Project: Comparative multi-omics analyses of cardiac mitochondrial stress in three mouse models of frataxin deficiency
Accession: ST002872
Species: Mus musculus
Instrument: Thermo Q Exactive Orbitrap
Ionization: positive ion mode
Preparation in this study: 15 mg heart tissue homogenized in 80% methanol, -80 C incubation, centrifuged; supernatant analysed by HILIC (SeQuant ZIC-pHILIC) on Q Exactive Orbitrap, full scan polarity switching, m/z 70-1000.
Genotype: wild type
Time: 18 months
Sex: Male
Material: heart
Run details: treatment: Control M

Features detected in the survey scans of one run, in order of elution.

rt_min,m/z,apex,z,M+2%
16.19,150.066,3.0e4,-,-
16.19,189.066,2.7e4,-,-
16.21,108.081,5.7e4,-,-
16.21,161.092,2.8e4,-,-
16.21,122.071,2.7e4,-,-
16.21,70.065,2.6e4,-,-
16.23,175.125,7.0e4,-,-
16.26,295.078,8.8e4,-,-
16.26,314.114,3.8e4,-,-
16.26,295.069,3.0e4,-,-
16.28,175.111,1.0e5,-,-
16.28,160.097,6.1e4,-,-
16.28,175.129,4.4e4,-,-
16.28,319.119,4.2e4,-,-
16.30,158.093,1.7e5,-,-
16.30,317.060,7.1e4,-,-
16.30,386.207,6.6e4,-,-
16.30,355.086,5.8e4,-,-
16.30,242.053,2.7e4,-,-
16.34,172.133,3.7e4,-,-
16.37,176.116,2.2e5,-,-
16.37,130.098,2.1e5,-,-
16.37,127.098,1.6e5,-,-
16.37,219.083,1.6e5,-,-
16.37,140.034,5.5e4,-,-
16.37,126.091,4.4e4,-,-
16.37,180.102,4.1e4,-,-
16.37,179.090,3.7e4,-,-
16.39,145.134,4.3e4,-,-
16.39,373.322,2.9e4,-,-
16.41,168.123,1.3e5,-,-
16.41,150.078,4.5e4,-,-
16.41,178.086,3.8e4,-,-
16.41,124.024,3.1e4,-,-
16.43,175.109,6.4e4,-,-
16.43,228.123,2.7e4,-,-
16.45,211.097,9.5e4,-,-
16.45,166.052,7.2e4,-,-
16.45,186.113,3.8e4,-,-
16.48,153.102,4.9e4,-,-
16.48,217.107,3.5e4,-,-
16.52,183.062,5.1e4,-,-
16.56,189.135,4.0e4,-,-
16.61,150.055,1.4e5,-,-
16.61,163.050,5.5e4,-,-
16.61,151.050,3.7e4,-,-
16.61,139.058,3.3e4,-,-
16.61,113.060,2.5e4,-,-
16.63,225.072,1.2e5,-,-
16.63,148.039,3.2e4,-,-
16.63,419.316,2.8e4,-,-
16.65,94.065,4.8e4,-,-
16.65,123.092,4.6e4,-,-
16.65,120.044,3.2e4,-,-
16.68,151.097,2.7e5,1,-
16.68,88.076,2.0e5,-,-
16.68,123.060,2.6e4,-,-
16.68,142.026,2.5e4,-,-
16.70,184.046,3.6e4,-,-
16.70,185.021,3.2e4,-,-
16.70,160.061,2.7e4,-,-
16.74,243.983,3.3e4,-,-
16.76,140.002,1.2e5,-,-
16.76,240.012,5.2e4,-,-
16.83,166.055,2.7e4,-,-
16.85,264.012,5.8e4,-,-
16.85,170.081,3.5e4,-,-
16.85,123.060,2.5e4,-,-
16.88,275.978,7.0e4,-,-
16.88,150.091,5.2e4,-,-
16.88,198.001,4.7e4,-,-
16.88,297.917,3.0e4,-,-
16.90,163.075,4.8e4,-,-
16.90,331.945,2.5e4,-,-
16.92,176.071,4.1e4,-,-
16.94,124.039,3.3e5,-,-
16.94,80.050,7.6e4,-,-
16.97,96.044,2.7e5,-,-
16.97,126.055,2.6e5,-,-
16.97,90.091,2.2e5,-,-
16.97,110.060,1.4e5,-,-
16.97,200.023,1.2e5,-,-
16.97,176.082,2.9e4,-,-
17.01,293.989,4.4e4,-,-
17.03,134.071,6.5e4,-,-
17.03,133.076,4.0e4,-,-
17.05,212.149,2.9e4,-,-
17.08,125.043,2.6e4,-,-
17.12,148.075,3.2e4,-,-
17.14,222.001,6.0e4,-,-
17.14,454.870,3.9e4,-,-
17.14,143.040,3.3e4,-,-
17.14,331.002,3.2e4,-,-
17.14,234.134,2.9e4,-,-
17.14,184.097,2.9e4,-,-
17.14,281.943,2.9e4,-,-
17.17,203.061,1.4e5,-,-
17.17,204.045,9.6e4,-,-
17.17,169.097,5.9e4,-,-
17.17,307.019,4.9e4,-,-
17.17,185.050,4.7e4,-,-
17.17,376.892,2.7e4,-,-
17.19,262.982,9.2e4,-,-
17.21,149.060,1.2e5,-,-
17.21,247.004,7.2e4,-,-
17.23,142.948,3.1e5,-,-
17.23,182.032,8.8e4,-,-
17.23,172.097,8.0e4,-,-
17.23,122.060,7.3e4,-,-
17.23,144.048,4.8e4,-,-
17.23,112.059,3.2e4,-,-
17.23,144.928,2.6e4,-,-
17.26,222.005,1.6e5,-,-
17.26,298.944,9.7e4,-,-
17.26,162.034,7.7e4,-,-
17.26,179.994,2.6e4,-,-
17.26,162.907,2.5e4,-,-
17.28,180.160,1.7e5,-,-
17.28,339.971,5.5e4,-,-
17.28,245.071,5.3e4,-,-
17.28,296.926,4.6e4,-,-
17.28,351.938,3.7e4,-,-
17.30,260.959,3.0e4,-,-
17.32,180.066,4.7e4,-,-
17.35,134.060,4.7e4,-,-
17.35,153.139,4.1e4,-,-
17.35,192.066,3.2e4,-,-
17.37,107.967,3.8e4,-,-
17.39,109.076,8.5e4,-,-
17.41,146.019,3.2e4,-,-
17.41,304.004,3.1e4,-,-
17.41,118.050,2.6e4,-,-
17.41,123.060,2.5e4,-,-
17.43,374.904,5.3e4,-,-
17.43,338.937,4.2e4,-,-
17.43,182.982,4.0e4,-,-
17.43,440.886,2.6e4,-,-
17.46,146.165,3.2e5,1,-
17.46,136.076,9.7e4,-,-
17.46,206.028,5.5e4,-,-
17.46,181.097,4.4e4,-,-
17.46,393.299,4.1e4,-,-
17.46,186.912,3.1e4,-,-
17.46,129.139,2.6e4,-,-
17.48,152.071,1.9e5,-,-
17.48,124.076,1.2e5,-,-
17.48,203.223,4.4e4,-,-
17.48,233.079,3.5e4,-,-
